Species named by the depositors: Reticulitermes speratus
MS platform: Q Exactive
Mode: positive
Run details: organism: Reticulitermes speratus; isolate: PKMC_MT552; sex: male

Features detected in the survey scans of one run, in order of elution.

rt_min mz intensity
38.69 414.2696 3.9e4
38.69 757.6365 3.7e4
38.69 768.6351 3.6e4
38.69 327.9042 3.0e4
38.69 237.1120 2.7e4
38.69 243.0428 2.3e4
38.72 679.4825 5.8e4
38.72 673.4813 4.9e4
38.72 756.5918 4.7e4
38.72 595.5295 4.2e4
38.72 361.9128 2.7e4
38.72 848.6311 2.4e4
38.72 319.0548 2.2e4
38.76 548.5039 5.3e4
38.76 808.6875 3.6e4
38.76 380.9487 2.5e4
38.76 512.3314 2.2e4
38.76 258.2426 2.0e4
38.79 757.5391 4.7e4
38.79 782.6083 4.5e4
38.79 339.1313 2.8e4
38.82 664.6241 4.0e4
38.82 388.8572 2.8e4
38.82 357.2358 2.5e4
38.82 328.2847 2.2e4
38.82 818.6547 2.2e4
38.85 823.6864 5.3e4
38.85 812.6971 4.9e4
38.85 285.2981 2.4e4
38.85 346.0318 2.4e4
38.85 302.9337 2.4e4
38.85 740.4646 2.2e4
38.85 476.3067 2.1e4
38.89 638.5174 9.0e4
38.89 699.4961 8.9e4
38.89 781.6695 8.3e4
38.89 851.7177 6.1e4
38.89 720.4636 6.0e4
38.89 533.3410 6.0e4
38.89 513.8431 5.4e4
38.89 332.2794 5.1e4
38.89 773.4864 5.0e4
38.89 703.5091 4.8e4
38.89 652.5881 4.3e4
38.89 717.4607 3.3e4
38.89 422.2901 2.7e4
38.89 725.6127 2.5e4
38.89 237.1373 2.5e4
38.89 868.6870 2.4e4
38.89 744.4773 2.3e4
38.89 350.0602 2.3e4
38.89 335.2218 2.2e4
38.89 306.2635 2.1e4
38.92 756.6347 7.1e4
38.92 855.6654 6.7e4
38.92 304.2662 5.6e4
38.92 711.5148 5.4e4
38.92 789.4584 5.3e4
38.92 682.5781 4.8e4
38.92 616.5650 3.3e4
38.92 743.4617 3.1e4
38.92 452.3220 2.5e4
38.92 229.1434 2.1e4
38.95 431.2383 4.1e4
38.95 833.6274 3.5e4
38.95 813.7020 3.3e4
38.95 712.6067 3.1e4
38.95 303.2169 2.4e4
38.95 319.0548 2.4e4
38.95 337.1960 2.4e4
38.95 285.2425 2.3e4
38.99 667.5277 9.5e4
38.99 227.0703 8.0e4
38.99 850.7143 7.0e4
38.99 871.6423 5.7e4
38.99 786.6029 2.3e4
38.99 818.6881 2.1e4
38.99 408.0509 2.1e4
38.99 299.2579 2.1e4
39.02 774.6030 9.9e4
39.02 803.5796 9.1e4
39.02 791.5826 8.9e4
39.02 787.6075 8.8e4
39.02 775.6085 7.9e4
39.02 812.6369 5.3e4
39.02 759.5539 5.1e4
39.02 771.5539 4.4e4
39.02 255.1590 2.2e4
39.05 236.9084 5.9e4
39.05 605.5118 2.6e4
39.05 452.8730 2.4e4
39.05 399.9798 2.3e4
39.05 336.2379 2.1e4
39.05 269.1747 2.0e4
39.12 600.5568 6.0e4
39.12 621.4864 4.6e4
39.12 478.2380 2.5e4
39.12 415.1752 2.5e4
39.12 743.5797 2.2e4
39.18 817.5956 8.9e4
